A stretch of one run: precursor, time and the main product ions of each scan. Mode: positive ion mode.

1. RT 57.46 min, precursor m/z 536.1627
Abundant, over 50%: 519.1567
Less abundant, 10 to 50%: 265.3270 281.1054 503.2220 517.6650
Low abundance, up to 10%: 264.3073 479.3870 505.6585 519.7866

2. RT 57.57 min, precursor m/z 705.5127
Abundant, over 50%: 184.1120 365.3573
Less abundant, 10 to 50%: 185.1125 340.3568 341.3877 364.4362 366.3615 367.3833 391.4220 392.3599 564.7630 647.7474 686.7026 687.8160
Low abundance, up to 10%: 563.8660 645.7705 649.6718 669.8138

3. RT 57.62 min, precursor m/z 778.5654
Abundant, over 50%: 184.0730 386.2766
Less abundant, 10 to 50%: 185.0765 186.0774 295.3192 385.2727 387.2798 389.3053 392.2904 393.2939
Low abundance, up to 10%: 91.0541 93.0697 107.0855 119.0857 121.1008 187.0810 283.2623 294.3101

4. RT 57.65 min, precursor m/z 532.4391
Abundant, over 50%: 514.6238 515.5353
Less abundant, 10 to 50%: 513.8150
Low abundance, up to 10%: 332.3272 346.3251

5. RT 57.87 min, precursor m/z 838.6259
Abundant, over 50%: 184.0654
Less abundant, 10 to 50%: 653.6874 779.6393
Low abundance, up to 10%: 185.0326

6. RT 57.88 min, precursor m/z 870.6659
Abundant, over 50%: 184.0730 309.2786
Less abundant, 10 to 50%: 307.2625
Low abundance, up to 10%: 121.9606 137.1428 230.0414 246.0880 311.2904 336.2863 395.1696 481.0531 536.3082 718.8868 753.4843 783.2097

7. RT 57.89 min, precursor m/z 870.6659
Abundant, over 50%: 309.3477 685.8875 852.9042
Less abundant, 10 to 50%: 729.7941 810.8923 811.9381 812.9935 834.7444 853.9061
Low abundance, up to 10%: 184.1150 506.5714 574.0714 687.7190 752.8024 767.1877 786.6115 826.8546 856.4752

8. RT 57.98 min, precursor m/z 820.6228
Abundant, over 50%: 184.0216 679.6921
Less abundant, 10 to 50%: 283.2455
Low abundance, up to 10%: 255.2130 311.2946 680.4139

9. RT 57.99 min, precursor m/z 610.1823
Abundant, over 50%: 355.0700
Less abundant, 10 to 50%: 149.0449 221.0843 239.0948 281.0513 285.0097 299.0619 400.9850 415.0367
Low abundance, up to 10%: 167.0554 283.2632 344.9764 418.9956

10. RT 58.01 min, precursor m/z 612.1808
Abundant, over 50%: 355.0698 357.0675
Less abundant, 10 to 50%: 149.0449 221.0841 223.0806 239.0947 281.0511 285.0097 286.0095 287.0067 299.0616 301.0588 356.0703 402.9829 417.0347
Low abundance, up to 10%: 222.0845 300.0622 420.9924

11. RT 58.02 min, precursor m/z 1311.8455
Abundant, over 50%: 744.9700 746.7404 1004.1738 1294.2893 1295.1667
Less abundant, 10 to 50%: 377.2551 627.7076 644.9289 652.8433 695.8377 757.1649 846.8724 972.2164 1062.0901 1109.0868 1188.9919 1221.9365 1268.2240

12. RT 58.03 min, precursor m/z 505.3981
Abundant, over 50%: 487.6955
Less abundant, 10 to 50%: 449.6937 488.4790
Low abundance, up to 10%: 109.1483 267.2822 281.3188 283.2066 337.3758 417.3264 420.4792 473.5682 477.5343 486.7510 489.3776 497.0931

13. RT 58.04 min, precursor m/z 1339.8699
Abundant, over 50%: 774.9069 972.9281 1322.0804
Less abundant, 10 to 50%: 468.3444 604.6730 648.8239 697.2845 717.6212 771.6553 788.7755 907.8651 1030.1154 1036.2068 1049.0057 1090.4664 1279.3203 1298.7968 1307.7368

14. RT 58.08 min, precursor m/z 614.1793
Abundant, over 50%: 357.0675 359.0656
Less abundant, 10 to 50%: 149.0449 151.0413 221.0841 222.0845 223.0807 239.0948 241.0912 283.0489 285.0095 286.0099 287.0066 288.0071 301.0589 355.0697 356.0704 358.0679

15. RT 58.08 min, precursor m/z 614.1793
Abundant, over 50%: 357.1692 358.1552 359.1517
Less abundant, 10 to 50%: 355.1706 356.1647 581.2766
Low abundance, up to 10%: 223.1282 283.1259 373.1636 375.1837 597.3926

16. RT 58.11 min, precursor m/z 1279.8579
Abundant, over 50%: 989.1062 1222.4612 1262.3687
Less abundant, 10 to 50%: 768.7123 825.1769 847.8606 918.0526 1023.9408 1118.2080 1124.1453 1154.1260 1171.6987 1205.5962 1206.2347 1237.7166 1242.2537 1244.5380 1261.4763

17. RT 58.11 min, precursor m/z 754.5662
Abundant, over 50%: 361.2735 362.2771 363.2801
Less abundant, 10 to 50%: 91.0543 93.0699 95.0856 105.0699 119.0855 121.1011 129.0546 133.1011 184.0732 203.1792 294.3153 295.3187 392.2924 393.2959 394.2987

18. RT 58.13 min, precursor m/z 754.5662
Abundant, over 50%: 392.4071 393.3889 394.3715 613.7103
Less abundant, 10 to 50%: 361.3537 362.3535 363.3691 735.7113 736.7262
Low abundance, up to 10%: 364.3247 365.3480 695.7070 711.7311

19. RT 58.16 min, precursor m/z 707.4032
Abundant, over 50%: 351.3675 690.3307
Less abundant, 10 to 50%: 184.0214 322.0463 333.3461 565.6493
Low abundance, up to 10%: 564.7217 566.6680 688.7832

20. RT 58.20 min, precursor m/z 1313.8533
Abundant, over 50%: 1022.9453
Less abundant, 10 to 50%: 745.7649 747.8226 1086.8849 1254.1820 1295.1119 1296.1733
Low abundance, up to 10%: 474.6894 567.8926 688.3940 724.8253 746.8402 785.6827 891.8328 1114.2728 1220.7307 1241.8829 1297.1851

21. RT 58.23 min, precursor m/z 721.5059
Abundant, over 50%: 184.0718
Less abundant, 10 to 50%: 185.0642 663.6361

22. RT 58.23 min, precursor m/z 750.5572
Abundant, over 50%: 184.0732
Less abundant, 10 to 50%: 120.9659 164.0081 185.0767 186.0779 359.2574 387.2892 609.5256 707.4985
Low abundance, up to 10%: 95.0854 121.1006 361.2732 364.2608 390.2773 439.1861 441.2383 587.5397 607.3813

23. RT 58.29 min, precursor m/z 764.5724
Abundant, over 50%: 102.1279 184.0733
Less abundant, 10 to 50%: 185.0770
Low abundance, up to 10%: 186.0779 387.2892

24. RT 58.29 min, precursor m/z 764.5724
Abundant, over 50%: 184.0338 378.3120
Less abundant, 10 to 50%: 184.9862 186.0504 387.3649 406.4545 579.6254 623.6348 663.6302 746.7623
Low abundance, up to 10%: 359.3729 404.3566 746.0176

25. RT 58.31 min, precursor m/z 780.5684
Abundant, over 50%: 392.3737 393.3754 639.6981
Less abundant, 10 to 50%: 387.3413 388.3644 389.3606 394.3672 638.7501 762.7441
Low abundance, up to 10%: 390.3611 391.3664 637.7490 721.7709 761.7896

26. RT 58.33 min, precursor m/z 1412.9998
Abundant, over 50%: 1349.4304 1410.5470
Less abundant, 10 to 50%: 426.9221 515.3730 517.8593 538.2710 558.5427 565.0345 754.5614 824.6355 829.8053 1052.0162 1103.7687 1150.0601 1211.4196 1302.3259 1323.6072 1350.1737

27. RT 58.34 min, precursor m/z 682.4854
Abundant, over 50%: 665.6276
Less abundant, 10 to 50%: 562.6731 664.5938
Low abundance, up to 10%: 393.4335 453.4176 537.8214 551.6617 566.6157 606.6084 608.7762 639.6461 646.7482 648.3063 666.6087

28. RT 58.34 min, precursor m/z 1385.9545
Abundant, over 50%: 1118.2334 1183.0416
Less abundant, 10 to 50%: 396.1949 469.7691 498.8065 555.6044 611.1080 644.4451 782.7876 930.9164 1168.9822 1183.9474 1215.1991 1256.6096 1286.0942 1296.5527 1348.5977 1368.5750

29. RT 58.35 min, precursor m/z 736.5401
Abundant, over 50%: 184.0731
Less abundant, 10 to 50%: 185.0768 186.0774 294.3153 295.3184 495.2633
Low abundance, up to 10%: 296.3219 551.3301

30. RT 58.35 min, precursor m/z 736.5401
Abundant, over 50%: 663.5731
Less abundant, 10 to 50%: 184.0469 294.3600 295.3461 607.5958
Low abundance, up to 10%: 185.0650 296.2773 718.8228

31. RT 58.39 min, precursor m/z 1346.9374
Abundant, over 50%: 658.2648 763.0863 763.9952 982.0588 1167.0807 1303.6377
Less abundant, 10 to 50%: 529.9373 656.8635 757.9379 1102.9918 1144.1422 1149.7904 1187.6010 1197.6270 1208.2346 1317.2646 1323.2122 1333.2227

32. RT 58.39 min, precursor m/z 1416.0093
Abundant, over 50%: 648.5395 801.4797 1383.8677
Less abundant, 10 to 50%: 554.0398 813.9391 897.2561 909.8883 1072.7706 1102.0079 1112.2426 1164.9095 1206.5505 1241.1327 1278.7899 1286.0775 1289.0652 1365.3513 1399.3293

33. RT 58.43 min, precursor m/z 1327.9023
Abundant, over 50%: 608.6337 663.7493 664.6669 665.6155
Less abundant, 10 to 50%: 439.3024 495.4990 496.5077 497.4234 551.5791 552.4999 607.5791
Low abundance, up to 10%: 383.3305 440.3871 553.4716 609.5227 761.7838

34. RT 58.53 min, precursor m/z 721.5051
Abundant, over 50%: 184.0680
Less abundant, 10 to 50%: 579.7253 580.7333
Low abundance, up to 10%: 185.1107

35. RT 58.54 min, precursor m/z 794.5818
Abundant, over 50%: 184.0816 653.7163
Less abundant, 10 to 50%: 526.5112 735.7722
Low abundance, up to 10%: 508.4377 614.9174 652.8439

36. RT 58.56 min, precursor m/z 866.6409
Abundant, over 50%: 184.0750 681.7803
Less abundant, 10 to 50%: 611.7516 806.7924 849.0236 850.0215
Low abundance, up to 10%: 185.1576 186.1299 204.2005 262.0638 504.4881 506.6755 531.5107 582.4091 707.6403 781.8829 807.5863 848.2126

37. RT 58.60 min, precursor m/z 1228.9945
Abundant, over 50%: 1212.3755
Less abundant, 10 to 50%: 506.9260 585.6462 599.7192 614.9824 666.7485 747.9282 847.8480 889.2477 904.1284 974.1113 1004.1093 1084.2839 1113.5476 1118.9359 1123.0244 1160.2792 1187.0255

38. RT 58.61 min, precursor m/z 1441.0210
Abundant, over 50%: 720.8344
Less abundant, 10 to 50%: 580.4083 722.0448 734.8143 754.0728 777.5349 821.3057 831.7279 904.9539 929.0273 992.4677 1066.9875 1114.1416 1245.7133 1261.3688 1293.8055 1309.1766 1381.6553

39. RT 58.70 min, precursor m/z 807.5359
Abundant, over 50%: 184.0733 624.5686
Less abundant, 10 to 50%: 146.9817 748.5621
Low abundance, up to 10%: 185.0768 237.0789 807.5262

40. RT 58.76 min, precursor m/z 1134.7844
Abundant, over 50%: 498.4220 536.2802 648.7708 827.8289 850.8690 948.8752 973.1173 973.8961 1060.7904 1116.9415 1118.3315
Less abundant, 10 to 50%: 541.5913 784.7389 796.9387 806.8568 989.0693 1077.2463 1090.1445

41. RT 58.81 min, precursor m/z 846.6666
Abundant, over 50%: 184.1541 661.7175 705.8010 787.6885 788.8860
Less abundant, 10 to 50%: 507.5280 591.6558 828.8447
Low abundance, up to 10%: 478.4028 490.4535 590.6664 663.0140 663.8849 786.8118 803.7170 811.2350 812.0715 829.9634

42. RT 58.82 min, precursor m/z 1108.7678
Abundant, over 50%: 255.2576 912.8297 1091.2832
Less abundant, 10 to 50%: 377.3578 498.4165 518.4307 527.6226 548.4056 626.7632 638.7224 708.9548 758.7516 824.6932 847.9062 985.7953 998.0333 1018.3264 1073.2445

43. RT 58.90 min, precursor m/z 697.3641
Abundant, over 50%: 680.3320
Less abundant, 10 to 50%: 305.3624 340.0698
Low abundance, up to 10%: 678.9831

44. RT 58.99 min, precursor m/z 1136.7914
Abundant, over 50%: 311.3681 997.3866 1118.9489
Less abundant, 10 to 50%: 419.4262 472.3045 649.8095 810.8079 811.8336 812.7750 849.8414 857.0951 873.2076 882.9376 915.0737 1021.0371 1033.2740 1071.1686 1093.6208

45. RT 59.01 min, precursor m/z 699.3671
Abundant, over 50%: 323.4032 682.5146
Less abundant, 10 to 50%: 325.3952 340.1292 341.0894 342.2052 680.7260 681.6696
Low abundance, up to 10%: 307.3754

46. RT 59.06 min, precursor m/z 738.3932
Abundant, over 50%: 378.4422 663.6475 695.7277
Less abundant, 10 to 50%: 361.3903 482.5422 558.7566 720.8132 721.7195
Low abundance, up to 10%: 400.4330 551.8065 597.7644 614.6748 662.7371 664.8854 679.7848 680.8501 719.9457 729.7808

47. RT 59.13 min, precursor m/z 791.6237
Abundant, over 50%: 184.0735
Less abundant, 10 to 50%: 185.0771 186.0778

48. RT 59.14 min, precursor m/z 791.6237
Abundant, over 50%: 184.0405
Less abundant, 10 to 50%: 185.0271 186.0222 611.7116
Low abundance, up to 10%: 262.2814 264.2501 610.7382 613.7494 629.7288

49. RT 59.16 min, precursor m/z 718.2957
Abundant, over 50%: 378.3800 379.3937 577.6837
Less abundant, 10 to 50%: 184.1320 339.3611 340.4052 380.3519 393.4059 699.7762 700.7755
Low abundance, up to 10%: 392.4056

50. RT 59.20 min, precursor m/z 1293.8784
Abundant, over 50%: 604.9032 1090.8881
Less abundant, 10 to 50%: 385.1533 465.5417 479.3791 710.7933 762.1058 766.8507 783.7479 792.7458 801.9709 886.7407 1096.8217 1234.3096 1236.8297 1240.0924 1266.4374 1275.8837

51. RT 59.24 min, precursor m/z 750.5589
Abundant, over 50%: 184.0733
Less abundant, 10 to 50%: 185.0768 186.0776 387.2887 609.5615
Low abundance, up to 10%: 95.0861 111.1154 121.1019 187.0824 361.2744 495.2591 607.5574

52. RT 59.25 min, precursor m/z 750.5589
Abundant, over 50%: 364.4174 609.7024
Less abundant, 10 to 50%: 184.0819 359.3300 387.4092 390.3632 392.4497 607.6931 608.7047 663.6633 707.6864 732.6376
Low abundance, up to 10%: 185.1455 361.3822 365.2859 565.6591 606.6974 626.7897

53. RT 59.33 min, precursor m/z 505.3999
Abundant, over 50%: 137.1043 151.1167 281.2616 283.1461 365.4464 417.3494 447.4412 449.3566 459.6555 469.5303
Less abundant, 10 to 50%: 125.1304 179.1658 197.1618 282.2087 323.3737 403.6743 445.5038 488.5851

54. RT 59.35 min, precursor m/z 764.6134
Abundant, over 50%: 184.0734
Less abundant, 10 to 50%: 185.0769 186.0777 262.2530

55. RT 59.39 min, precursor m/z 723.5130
Abundant, over 50%: 184.0730
Less abundant, 10 to 50%: 146.9815 185.0766 186.0773
Low abundance, up to 10%: 577.5093 599.4957

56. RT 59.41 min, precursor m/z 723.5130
Abundant, over 50%: 184.0392 663.6764 664.5917
Less abundant, 10 to 50%: 185.0295 186.0947 599.5939 667.7286 704.9392 705.6851 706.6063
Low abundance, up to 10%: 364.3802 371.0995 598.6903 607.5855 608.5586 625.6383 665.7874 679.5017

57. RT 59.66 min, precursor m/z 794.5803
Abundant, over 50%: 653.6788
Less abundant, 10 to 50%: 184.0296 735.6617 751.6407
Low abundance, up to 10%: 614.7883 639.7148

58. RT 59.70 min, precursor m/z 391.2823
Abundant, over 50%: 149.0729 279.1978
Less abundant, 10 to 50%: 113.0994 167.0477 261.1463

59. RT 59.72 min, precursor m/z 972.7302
Abundant, over 50%: 264.2686
Less abundant, 10 to 50%: 184.0735 224.0365 265.2450 273.8851 346.1459 405.1881 455.7695 684.7464 724.8800 913.2059
Low abundance, up to 10%: 209.2449 404.3823 406.4061

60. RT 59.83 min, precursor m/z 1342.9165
Abundant, over 50%: 995.9562 1087.8579 1214.2898 1334.2548
Less abundant, 10 to 50%: 700.7859 760.6578 788.9012 851.6249 942.3931 951.0493 1013.1675 1053.0604 1074.0157 1129.2438 1131.6437 1164.4486 1184.3225 1312.2639

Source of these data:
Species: Homo sapiens
MS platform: LTQ Orbitrap Velos
Treatment: mock infection (control)
Material: primary lung fibroblasts
Method: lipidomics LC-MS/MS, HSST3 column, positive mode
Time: 48 h
Dataset: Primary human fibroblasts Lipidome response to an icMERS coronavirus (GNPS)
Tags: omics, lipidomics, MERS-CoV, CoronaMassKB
